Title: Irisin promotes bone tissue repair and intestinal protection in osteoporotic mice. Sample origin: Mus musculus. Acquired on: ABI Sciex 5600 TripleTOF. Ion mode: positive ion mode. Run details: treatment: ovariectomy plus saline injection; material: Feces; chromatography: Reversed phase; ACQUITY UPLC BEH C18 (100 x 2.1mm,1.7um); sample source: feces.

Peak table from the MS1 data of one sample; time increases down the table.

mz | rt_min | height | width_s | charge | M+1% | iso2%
830.5763 | 4.65 | 3.1e6 | 3 | 1 | 55 | -
271.1692 | 4.65 | 3.0e6 | 6 | - | - | -
143.0854 | 4.65 | 2.2e6 | 19 | - | - | -
128.0620 | 4.65 | 2.1e6 | 19 | - | - | -
243.6298 | 4.65 | 1.7e6 | 5 | - | - | -
779.5443 | 4.65 | 1.4e6 | 5 | - | - | -
373.2933 | 4.65 | 1.4e6 | 7 | - | - | -
795.5400 | 4.65 | 1.3e6 | 3 | - | - | -
169.1011 | 4.65 | 1.2e6 | 9 | - | - | -
155.0854 | 4.65 | 1.1e6 | 18 | - | - | -
227.1429 | 4.65 | 1.1e6 | 7 | - | - | -
797.5550 | 4.66 | 5.9e6 | 6 | 1 | 60 | -
90.6181 | 4.66 | 2.7e6 | 7 | - | - | -
157.1011 | 4.66 | 2.3e6 | 18 | - | - | -
482.3302 | 4.66 | 2.2e6 | 12 | 1 | 31 | -
317.2257 | 4.66 | 1.8e6 | 5 | - | - | -
300.2894 | 4.66 | 1.7e6 | 3 | - | - | -
572.3580 | 4.66 | 1.6e6 | 3 | - | - | -
355.1539 | 4.66 | 1.5e6 | 6 | - | - | -
90.7296 | 4.66 | 1.4e6 | 7 | - | - | -
451.3409 | 4.66 | 1.3e6 | 5 | - | - | -
480.3319 | 4.66 | 1.1e6 | 11 | - | - | -
433.3311 | 4.66 | 1.1e6 | 22 | - | - | -
142.0776 | 4.66 | 9.6e5 | 14 | - | - | -
429.2612 | 4.68 | 3.0e6 | 5 | 1 | 34 | -
836.0490 | 4.68 | 1.4e6 | 5 | - | - | -
459.3465 | 4.68 | 1.2e6 | 14 | - | - | -
441.2995 | 4.68 | 1.1e6 | 37 | - | - | -
212.1360 | 4.68 | 1.0e6 | 10 | - | - | -
197.1323 | 4.68 | 9.0e5 | 8 | - | - | -
90.8420 | 4.69 | 4.7e6 | 3 | - | - | -
90.9535 | 4.69 | 2.5e6 | 3 | - | - | -
432.3108 | 4.69 | 2.1e6 | 3 | - | - | -
452.3359 | 4.69 | 2.0e6 | 5 | - | - | -
199.1479 | 4.69 | 1.7e6 | 19 | - | - | -
97.8201 | 4.69 | 1.1e6 | 5 | - | - | -
844.5412 | 4.69 | 9.6e5 | 5 | - | - | -
311.2215 | 4.70 | 8.0e6 | 17 | - | - | -
943.5249 | 4.70 | 6.2e6 | 5 | 1 | 50 | 17
95.0858 | 4.70 | 4.1e6 | 13 | - | - | -
431.2768 | 4.70 | 2.9e6 | 5 | 1 | 37 | -
157.1223 | 4.70 | 2.4e6 | 9 | - | - | -
290.2687 | 4.70 | 2.4e6 | 4 | - | - | -
369.2427 | 4.70 | 2.1e6 | 18 | - | - | -
423.2633 | 4.70 | 1.7e6 | 3 | 1 | 44 | -
837.5549 | 4.70 | 1.6e6 | 6 | - | - | -
319.2269 | 4.70 | 1.5e6 | 72 | - | - | -
797.4689 | 4.70 | 1.5e6 | 4 | - | - | -
215.1430 | 4.70 | 1.1e6 | 8 | - | - | -
99.1358 | 4.70 | 1.0e6 | 6 | - | - | -
215.1793 | 4.70 | 9.2e5 | 20 | - | - | -
362.3263 | 4.71 | 8.0e6 | 5 | 1 | 21 | -
456.7675 | 4.71 | 1.7e6 | 11 | 2 | 57 | -
123.0804 | 4.71 | 1.5e6 | 43 | - | - | -
251.2003 | 4.71 | 1.4e6 | 14 | - | - | -
457.3672 | 4.71 | 1.2e6 | 9 | - | - | -
255.1590 | 4.71 | 9.9e5 | 30 | - | - | -
427.3208 | 4.72 | 7.3e6 | 5 | 1 | 24 | -
501.2957 | 4.72 | 5.1e6 | 5 | 1 | 31 | -
186.2216 | 4.72 | 5.0e6 | 5 | - | - | -
287.2216 | 4.72 | 3.9e6 | 5 | - | - | -
651.3384 | 4.72 | 3.6e6 | 5 | 1 | 34 | -
269.2110 | 4.72 | 3.3e6 | 5 | - | - | -
448.7811 | 4.72 | 2.5e6 | 22 | - | - | -
422.2896 | 4.72 | 1.8e6 | 10 | - | - | -
406.3525 | 4.72 | 1.8e6 | 6 | - | - | -
557.1654 | 4.72 | 1.4e6 | 11 | - | - | -
175.1117 | 4.72 | 9.5e5 | 27 | - | - | -
211.1328 | 4.73 | 6.1e6 | 10 | - | - | -
273.1371 | 4.73 | 3.0e6 | 14 | 2 | 32 | -
435.2855 | 4.73 | 2.4e6 | 8 | - | - | -
409.3096 | 4.73 | 1.9e6 | 11 | - | - | -
443.3485 | 4.73 | 1.7e6 | 8 | - | - | -
277.1832 | 4.73 | 1.1e6 | 4 | - | - | -
419.1701 | 4.74 | 1.1e6 | 3 | - | - | -
274.1563 | 4.74 | 9.9e5 | 12 | - | - | -
488.3090 | 4.74 | 9.5e5 | 20 | - | - | -
426.3216 | 4.75 | 2.4e6 | 8 | - | - | -
465.3206 | 4.75 | 8.8e5 | 7 | - | - | -
232.1333 | 4.77 | 3.0e6 | 6 | - | - | -
339.2167 | 4.77 | 1.0e6 | 7 | - | - | -
464.2830 | 4.78 | 6.2e6 | 5 | 1 | 32 | -
198.1487 | 4.78 | 2.9e6 | 10 | - | - | -
244.2634 | 4.78 | 2.8e6 | 4 | - | - | -
482.2935 | 4.78 | 2.5e6 | 6 | 1 | 31 | -
254.2476 | 4.78 | 2.0e6 | 4 | - | - | -
386.2902 | 4.78 | 1.2e6 | 3 | - | - | -
351.2261 | 4.78 | 8.9e5 | 5 | - | - | -
285.6642 | 4.79 | 7.2e6 | 30 | 2 | 42 | -
293.1746 | 4.79 | 1.0e6 | 7 | - | - | -
449.2836 | 4.80 | 9.8e5 | 12 | - | - | -
387.2529 | 4.81 | 5.7e6 | 12 | 1 | 32 | -
302.1961 | 4.81 | 1.5e6 | 7 | - | - | -
200.2372 | 4.82 | 5.1e6 | 5 | - | - | -
487.3415 | 4.82 | 3.2e6 | 8 | 1 | 36 | -
351.2161 | 4.82 | 1.3e6 | 24 | - | - | -
261.2211 | 4.82 | 8.7e5 | 8 | - | - | -
409.2953 | 4.83 | 6.9e6 | 5 | - | - | -
423.3618 | 4.83 | 4.0e6 | 6 | - | - | -
280.2353 | 4.83 | 1.3e6 | 12 | - | - | -
599.3942 | 4.83 | 1.0e6 | 7 | - | - | -
81.0704 | 4.85 | 7.0e6 | 13 | - | - | -
410.2889 | 4.85 | 5.1e6 | 5 | - | - | -
441.3725 | 4.85 | 4.3e6 | 6 | 1 | 31 | -
265.1509 | 4.85 | 2.7e6 | 21 | 2 | 29 | -
217.1587 | 4.85 | 1.9e6 | 12 | - | - | -
289.2524 | 4.85 | 1.6e6 | 8 | - | - | -
913.5152 | 4.85 | 1.5e6 | 4 | - | - | -
445.3307 | 4.85 | 1.2e6 | 11 | - | - | -
442.3525 | 4.86 | 4.1e6 | 4 | - | - | -
154.9901 | 4.86 | 3.6e6 | 18 | - | - | -
228.1958 | 4.86 | 3.5e6 | 8 | - | - | -
305.2108 | 4.86 | 2.0e6 | 5 | - | - | -
501.3220 | 4.86 | 1.6e6 | 6 | - | - | -
830.5772 | 4.86 | 1.5e6 | 3 | - | - | -
337.2012 | 4.86 | 1.3e6 | 7 | - | - | -
123.0404 | 4.86 | 1.1e6 | 17 | - | - | -
313.2373 | 4.87 | 8.8e6 | 10 | 1 | 18 | -
480.3145 | 4.87 | 4.2e6 | 5 | 1 | 33 | -
797.4682 | 4.87 | 3.2e6 | 4 | 1 | 43 | -
82.5376 | 4.87 | 3.0e6 | 16 | - | - | -
444.2494 | 4.87 | 1.6e6 | 4 | 1 | 44 | -
243.6300 | 4.87 | 1.6e6 | 8 | - | - | -
503.2992 | 4.87 | 1.3e6 | 8 | - | - | -
329.2325 | 4.87 | 8.9e5 | 19 | - | - | -
89.5072 | 4.88 | 3.0e6 | 15 | - | - | -
99.5314 | 4.88 | 2.1e6 | 18 | - | - | -
102.5358 | 4.88 | 1.1e6 | 14 | - | - | -
110.5219 | 4.88 | 9.8e5 | 16 | - | - | -
102.0341 | 4.89 | 8.7e6 | 16 | - | - | -
94.0454 | 4.89 | 4.0e6 | 17 | - | - | -
445.3048 | 4.89 | 4.0e6 | 4 | 1 | 26 | -
522.4266 | 4.89 | 2.1e6 | 5 | 1 | 30 | -
363.2279 | 4.89 | 1.9e6 | 6 | - | - | -
362.2479 | 4.89 | 1.9e6 | 4 | - | - | -
362.3055 | 4.89 | 1.6e6 | 4 | - | - | -
264.1430 | 4.89 | 1.3e6 | 9 | - | - | -
405.3111 | 4.89 | 1.2e6 | 5 | - | - | -
90.5263 | 4.90 | 6.5e6 | 16 | - | - | -
219.1743 | 4.90 | 5.6e6 | 9 | 1 | 13 | -
239.1640 | 4.90 | 3.3e6 | 10 | - | - | -
81.5211 | 4.90 | 2.8e6 | 15 | - | - | -
257.1747 | 4.90 | 2.3e6 | 8 | - | - | -
97.9917 | 4.90 | 1.2e6 | 15 | - | - | -
235.1692 | 4.91 | 6.8e6 | 6 | 1 | 19 | -
277.2162 | 4.91 | 4.7e6 | 21 | 1 | 20 | -
351.2531 | 4.91 | 1.2e6 | 6 | - | - | -
475.3428 | 4.93 | 4.2e6 | 5 | 1 | 35 | -
299.2370 | 4.93 | 1.8e6 | 5 | - | - | -
490.3248 | 4.93 | 1.6e6 | 8 | - | - | -
385.2374 | 4.93 | 1.6e6 | 7 | - | - | -
414.2277 | 4.93 | 1.5e6 | 5 | - | - | -
279.0932 | 4.93 | 1.4e6 | 6 | - | - | -
556.3643 | 4.93 | 9.0e5 | 3 | - | - | -
369.2636 | 4.94 | 2.5e6 | 6 | - | - | -
214.2529 | 4.94 | 1.4e6 | 6 | - | - | -
292.6426 | 4.94 | 1.0e6 | 7 | - | - | -
482.2938 | 4.95 | 4.5e6 | 5 | 1 | 33 | -
284.6564 | 4.95 | 2.3e6 | 7 | 2 | 34 | -
272.1292 | 4.95 | 1.5e6 | 7 | - | - | -
288.2532 | 4.95 | 1.3e6 | 5 | - | - | -
517.3155 | 4.95 | 1.1e6 | 5 | - | - | -
816.5697 | 4.96 | 4.2e6 | 9 | - | - | -
485.3260 | 4.96 | 2.2e6 | 23 | 1 | 34 | -
494.3470 | 4.96 | 2.1e6 | 5 | - | - | -
90.8413 | 4.96 | 1.9e6 | 4 | - | - | -
908.5904 | 4.96 | 1.3e6 | 8 | 1 | 58 | -
321.1696 | 4.96 | 9.1e5 | 8 | - | - | -
430.2939 | 4.96 | 8.8e5 | 4 | - | - | -
321.1122 | 4.97 | 1.8e6 | 5 | - | - | -
427.2607 | 4.97 | 1.2e6 | 10 | 2 | 57 | -
194.1175 | 4.98 | 3.8e6 | 18 | - | - | -
385.2223 | 4.98 | 1.2e6 | 6 | - | - | -
441.2730 | 4.98 | 9.5e5 | 10 | - | - | -
90.8417 | 4.99 | 6.0e6 | 3 | - | - | -
439.3207 | 5.01 | 5.3e6 | 9 | 1 | 32 | -
295.1903 | 5.01 | 4.3e6 | 5 | 1 | 18 | -
158.1540 | 5.01 | 2.3e6 | 11 | - | - | -
277.1796 | 5.01 | 1.4e6 | 6 | - | - | -
90.9533 | 5.02 | 5.6e6 | 3 | - | - | -
883.6295 | 5.02 | 2.4e6 | 4 | 1 | 57 | -
345.0360 | 5.02 | 1.2e6 | 5 | - | - | -
253.6430 | 5.02 | 1.2e6 | 10 | - | - | -
382.3316 | 5.02 | 1.0e6 | 4 | - | - | -
797.5554 | 5.02 | 9.2e5 | 13 | 1 | 66 | -
245.1536 | 5.03 | 2.0e6 | 12 | - | - | -
128.0621 | 5.03 | 1.5e6 | 10 | - | - | -
815.5667 | 5.04 | 8.0e6 | 10 | - | - | -
244.6377 | 5.04 | 6.5e6 | 14 | - | - | -
337.2526 | 5.04 | 6.5e6 | 10 | 1 | 24 | -
428.2685 | 5.04 | 4.0e6 | 8 | 2 | 58 | -
145.1011 | 5.04 | 4.0e6 | 8 | 1 | 16 | -
91.0650 | 5.04 | 3.4e6 | 3 | - | - | -
632.4120 | 5.04 | 3.2e6 | 6 | 2 | 72 | -
871.5021 | 5.04 | 2.5e6 | 5 | 1 | 60 | -
129.0699 | 5.04 | 2.1e6 | 8 | - | - | -
855.5339 | 5.04 | 1.9e6 | 4 | 1 | 40 | -
836.5553 | 5.04 | 1.9e6 | 4 | 2 | 89 | -
313.2163 | 5.04 | 1.7e6 | 12 | - | - | -
504.2405 | 5.04 | 1.6e6 | 12 | - | - | -
213.1636 | 5.04 | 1.5e6 | 7 | - | - | -
199.1480 | 5.04 | 1.4e6 | 9 | - | - | -
781.5607 | 5.04 | 1.4e6 | 6 | 1 | 69 | -
185.1323 | 5.04 | 1.4e6 | 9 | - | - | -
92.7339 | 5.04 | 1.3e6 | 6 | - | - | -
171.1168 | 5.04 | 1.3e6 | 6 | - | - | -
508.3995 | 5.04 | 1.1e6 | 5 | - | - | -
498.3422 | 5.04 | 1.0e6 | 10 | - | - | -
142.0777 | 5.04 | 1.0e6 | 8 | - | - | -
452.3368 | 5.04 | 9.7e5 | 6 | - | - | -
183.1169 | 5.04 | 9.4e5 | 8 | - | - | -
88.8409 | 5.04 | 9.4e5 | 3 | - | - | -
431.2769 | 5.05 | 3.2e6 | 12 | 1 | 32 | -
447.2506 | 5.05 | 3.0e6 | 5 | 1 | 22 | -
157.1011 | 5.05 | 1.9e6 | 8 | - | - | -
143.0855 | 5.05 | 1.6e6 | 9 | - | - | -
652.3239 | 5.06 | 1.5e6 | 5 | 1 | 45 | 33
419.2906 | 5.07 | 7.4e6 | 12 | 1 | 25 | -
118.0653 | 5.07 | 6.4e6 | 13 | 1 | 12 | -
708.3876 | 5.07 | 4.9e6 | 5 | 1 | 46 | 37
119.0731 | 5.07 | 2.2e6 | 5 | - | - | -
664.3969 | 5.07 | 1.3e6 | 5 | - | - | -
730.3691 | 5.07 | 1.3e6 | 4 | - | - | -
463.2136 | 5.07 | 1.1e6 | 15 | - | - | -
464.3486 | 5.07 | 9.3e5 | 12 | - | - | -
401.2801 | 5.09 | 2.7e6 | 13 | 1 | 43 | -
459.2832 | 5.09 | 2.3e6 | 6 | - | - | -
875.6226 | 5.09 | 1.3e6 | 5 | 1 | 55 | -
141.0102 | 5.09 | 1.2e6 | 4 | - | - | -
169.5325 | 5.09 | 1.2e6 | 7 | - | - | -
345.6395 | 5.09 | 9.2e5 | 5 | - | - | -
245.1394 | 5.10 | 2.4e6 | 13 | - | - | -
484.3630 | 5.10 | 1.0e6 | 9 | - | - | -
362.2479 | 5.11 | 6.3e6 | 4 | 1 | 28 | -
598.3371 | 5.11 | 5.8e6 | 12 | 1 | 34 | -
347.2794 | 5.11 | 1.2e6 | 3 | - | - | -
189.1274 | 5.12 | 1.0e6 | 81 | - | - | -
81.0704 | 5.13 | 8.0e6 | 7 | - | - | -
259.1905 | 5.13 | 1.4e6 | 5 | - | - | -
241.1798 | 5.13 | 1.4e6 | 12 | - | - | -
437.3382 | 5.14 | 1.6e6 | 7 | - | - | -
99.1354 | 5.14 | 1.0e6 | 13 | - | - | -
281.2474 | 5.16 | 5.5e6 | 6 | 1 | 21 | -
299.2579 | 5.16 | 3.7e6 | 5 | 1 | 23 | -
263.2370 | 5.16 | 1.4e6 | 4 | - | - | -
385.2736 | 5.16 | 1.1e6 | 7 | - | - | -
633.3566 | 5.16 | 1.0e6 | 4 | - | - | -
221.1537 | 5.17 | 9.2e6 | 7 | 1 | 14 | -
161.1324 | 5.17 | 5.3e6 | 5 | 1 | 11 | -
275.2007 | 5.17 | 4.1e6 | 14 | 1 | 19 | -
471.3108 | 5.17 | 3.4e6 | 11 | 1 | 31 | -
135.1168 | 5.17 | 3.2e6 | 11 | - | - | -
175.1481 | 5.17 | 3.0e6 | 6 | - | - | -
317.2688 | 5.17 | 2.5e6 | 5 | - | - | -
247.1692 | 5.17 | 2.1e6 | 20 | - | - | -
243.2107 | 5.17 | 2.0e6 | 5 | - | - | -
189.1638 | 5.17 | 2.0e6 | 10 | - | - | -
207.1379 | 5.17 | 1.9e6 | 5 | - | - | -
89.0649 | 5.17 | 1.5e6 | 4 | - | - | -
215.1794 | 5.17 | 1.4e6 | 10 | - | - | -
289.2163 | 5.17 | 1.2e6 | 8 | - | - | -
169.1223 | 5.17 | 1.1e6 | 28 | - | - | -
420.2408 | 5.17 | 1.0e6 | 4 | - | - | -
201.1636 | 5.17 | 1.0e6 | 12 | - | - | -
309.2422 | 5.17 | 1.0e6 | 8 | - | - | -
473.3625 | 5.17 | 1.0e6 | 11 | - | - | -
488.3089 | 5.17 | 9.5e5 | 13 | - | - | -
261.1850 | 5.17 | 9.2e5 | 21 | - | - | -
595.3741 | 5.18 | 5.6e6 | 3 | 1 | 49 | -
182.9852 | 5.18 | 4.9e6 | 59 | - | - | -
485.3087 | 5.18 | 1.6e6 | 5 | - | - | -
459.3475 | 5.18 | 1.3e6 | 13 | - | - | -
593.3337 | 5.18 | 1.1e6 | 5 | - | - | -
321.2574 | 5.18 | 1.1e6 | 4 | - | - | -
353.2690 | 5.19 | 2.7e6 | 5 | - | - | -
371.2787 | 5.19 | 2.7e6 | 8 | - | - | -
441.3367 | 5.19 | 2.6e6 | 13 | 1 | 30 | -
433.3315 | 5.19 | 2.4e6 | 5 | - | - | -
370.2952 | 5.19 | 1.3e6 | 6 | - | - | -
397.3104 | 5.20 | 6.8e6 | 5 | 1 | 27 | -
475.3179 | 5.20 | 3.0e6 | 5 | 1 | 31 | -
286.3104 | 5.20 | 1.6e6 | 4 | - | - | -
425.3375 | 5.21 | 6.9e6 | 5 | 1 | 23 | -
424.2232 | 5.21 | 5.1e6 | 5 | 1 | 27 | 26
208.0604 | 5.21 | 4.7e6 | 9 | 1 | 13 | -
162.0550 | 5.21 | 4.6e6 | 14 | - | - | -
369.2426 | 5.21 | 1.8e6 | 5 | - | - | -
217.1588 | 5.21 | 1.7e6 | 9 | - | - | -
177.1638 | 5.21 | 1.6e6 | 18 | - | - | -
580.3274 | 5.21 | 1.0e6 | 7 | - | - | -
503.3372 | 5.22 | 2.3e6 | 6 | 1 | 23 | -
151.0353 | 5.22 | 1.1e6 | 30 | - | - | -
269.1747 | 5.22 | 9.8e5 | 18 | - | - | -
407.3271 | 5.24 | 3.4e6 | 5 | 1 | 30 | -
232.1334 | 5.24 | 2.9e6 | 7 | - | - | -
450.3210 | 5.24 | 1.1e6 | 5 | - | - | -
258.2795 | 5.25 | 9.5e5 | 5 | - | - | -
311.2218 | 5.26 | 4.3e6 | 12 | 1 | 22 | -
422.2077 | 5.26 | 1.3e6 | 4 | - | - | -
361.2401 | 5.26 | 1.2e6 | 13 | - | - | -
393.2034 | 5.26 | 1.1e6 | 12 | - | - | -
383.2946 | 5.26 | 9.7e5 | 4 | - | - | -
522.3789 | 5.27 | 1.8e6 | 4 | - | - | -
414.3218 | 5.27 | 1.3e6 | 4 | - | - | -
314.0514 | 5.27 | 9.8e5 | 4 | - | - | -
480.3799 | 5.27 | 9.2e5 | 12 | - | - | -
520.4109 | 5.28 | 4.0e6 | 12 | 1 | 33 | -
494.3957 | 5.28 | 1.7e6 | 12 | - | - | -
351.2301 | 5.28 | 1.5e6 | 5 | - | - | -
172.1696 | 5.28 | 1.4e6 | 5 | - | - | -
123.0405 | 5.28 | 1.1e6 | 54 | - | - | -
327.2684 | 5.28 | 1.0e6 | 5 | - | - | -
471.3472 | 5.29 | 8.3e6 | 5 | 1 | 34 | -
453.3365 | 5.29 | 3.7e6 | 5 | 1 | 32 | -
407.2911 | 5.29 | 1.0e6 | 11 | - | - | -
409.2955 | 5.29 | 1.0e6 | 7 | - | - | -
289.1799 | 5.31 | 4.8e6 | 5 | 1 | 18 | -
151.0754 | 5.31 | 2.8e6 | 6 | - | - | -
307.1906 | 5.31 | 2.6e6 | 10 | 1 | 24 | -
483.3109 | 5.31 | 1.8e6 | 5 | 1 | 33 | -
191.1066 | 5.31 | 1.5e6 | 15 | - | - | -
110.5219 | 5.31 | 1.1e6 | 19 | - | - | -
306.1829 | 5.31 | 1.0e6 | 5 | - | - | -
501.3215 | 5.33 | 7.7e6 | 5 | 1 | 34 | -
277.2164 | 5.33 | 7.5e6 | 12 | 1 | 20 | -
313.2374 | 5.33 | 5.4e6 | 13 | 1 | 22 | -
335.2201 | 5.33 | 1.7e6 | 13 | - | - | -
296.2301 | 5.33 | 1.6e6 | 28 | - | - | -
445.2942 | 5.33 | 9.3e5 | 18 | - | - | -
466.3645 | 5.34 | 6.1e6 | 12 | 1 | 31 | -
343.2633 | 5.34 | 3.9e6 | 5 | 1 | 25 | -
556.3637 | 5.34 | 3.5e6 | 4 | 1 | 37 | -
305.2112 | 5.36 | 1.2e6 | 6 | - | - | -
487.3417 | 5.37 | 5.6e6 | 5 | 1 | 35 | -
469.3316 | 5.37 | 4.4e6 | 5 | 1 | 37 | -
337.2352 | 5.37 | 4.3e6 | 5 | 1 | 16 | -
457.2952 | 5.37 | 1.3e6 | 15 | - | - | -
451.3203 | 5.37 | 1.2e6 | 7 | - | - | -
360.3108 | 5.37 | 1.1e6 | 5 | - | - | -
352.2097 | 5.38 | 4.3e6 | 7 | 1 | 20 | -
261.2213 | 5.38 | 2.0e6 | 5 | - | - | -
123.1169 | 5.38 | 1.6e6 | 142 | - | - | -
429.3328 | 5.38 | 1.3e6 | 7 | - | - | -
369.1727 | 5.38 | 1.0e6 | 4 | - | - | -
197.6167 | 5.38 | 1.0e6 | 5 | - | - | -
312.2170 | 5.38 | 9.3e5 | 7 | - | - | -
431.3156 | 5.39 | 4.4e6 | 7 | 1 | 27 | -
485.2899 | 5.39 | 1.6e6 | 5 | 1 | 37 | -
524.3717 | 5.39 | 1.3e6 | 37 | - | - | -
546.3092 | 5.39 | 1.2e6 | 9 | - | - | -
198.1488 | 5.39 | 1.1e6 | 7 | - | - | -
329.2474 | 5.39 | 1.1e6 | 5 | - | - | -
484.3633 | 5.39 | 1.0e6 | 4 | - | - | -
347.2583 | 5.39 | 9.6e5 | 5 | - | - | -
141.1273 | 5.39 | 9.3e5 | 12 | - | - | -
311.1854 | 5.39 | 8.7e5 | 9 | - | - | -
243.1415 | 5.41 | 3.7e6 | 6 | - | - | -
459.2616 | 5.42 | 1.9e6 | 10 | - | - | -
449.3263 | 5.42 | 1.2e6 | 5 | - | - | -
492.3683 | 5.43 | 7.4e6 | 4 | 1 | 29 | -
437.3050 | 5.43 | 5.8e6 | 5 | 1 | 34 | -
582.3427 | 5.43 | 3.0e6 | 11 | 1 | 40 | -
369.2789 | 5.43 | 2.0e6 | 5 | - | - | -
207.1744 | 5.43 | 1.2e6 | 38 | - | - | -
193.1587 | 5.43 | 1.2e6 | 20 | - | - | -
163.1481 | 5.43 | 1.0e6 | 34 | - | - | -
387.2893 | 5.44 | 4.3e6 | 5 | 1 | 29 | -
239.1430 | 5.44 | 2.1e6 | 8 | 2 | 32 | -
425.3048 | 5.44 | 1.8e6 | 19 | - | - | -
243.2107 | 5.44 | 1.5e6 | 12 | - | - | -
179.1066 | 5.44 | 1.2e6 | 16 | - | - | -
197.1536 | 5.44 | 1.1e6 | 14 | - | - | -
213.1486 | 5.44 | 1.0e6 | 7 | - | - | -
248.1484 | 5.44 | 8.7e5 | 9 | - | - | -
219.1743 | 5.46 | 8.9e6 | 7 | 1 | 13 | -
299.2580 | 5.47 | 2.8e6 | 12 | 1 | 23 | -
449.3489 | 5.48 | 5.4e6 | 7 | 1 | 25 | -
414.2154 | 5.48 | 2.1e6 | 5 | - | - | -
783.5762 | 5.48 | 1.8e6 | 5 | - | - | -
228.1200 | 5.48 | 1.5e6 | 6 | - | - | -
317.2688 | 5.48 | 1.5e6 | 9 | - | - | -
773.4928 | 5.48 | 1.3e6 | 3 | - | - | -
399.3262 | 5.48 | 9.2e5 | 10 | - | - | -
435.3343 | 5.48 | 8.9e5 | 5 | - | - | -
441.3727 | 5.50 | 1.7e6 | 5 | - | - | -
277.6669 | 5.50 | 1.6e6 | 6 | 2 | 37 | -
215.1794 | 5.50 | 1.4e6 | 12 | - | - | -
416.3151 | 5.50 | 1.2e6 | 3 | - | - | -
482.2574 | 5.51 | 2.3e6 | 5 | 1 | 31 | -
257.1537 | 5.51 | 1.9e6 | 7 | - | - | -
321.2423 | 5.51 | 1.5e6 | 10 | - | - | -
303.2319 | 5.51 | 1.3e6 | 9 | - | - | -
475.3181 | 5.54 | 2.0e6 | 3 | - | - | -
427.3572 | 5.54 | 9.9e5 | 18 | - | - | -
309.2576 | 5.58 | 7.6e6 | 5 | 1 | 24 | -
669.4911 | 5.58 | 3.5e6 | 5 | 1 | 41 | -
145.1011 | 5.58 | 2.8e6 | 7 | - | - | -
605.3959 | 5.58 | 2.0e6 | 3 | 2 | 100 | -
436.3422 | 5.58 | 2.0e6 | 5 | - | - | -
435.3216 | 5.58 | 1.9e6 | 11 | - | - | -
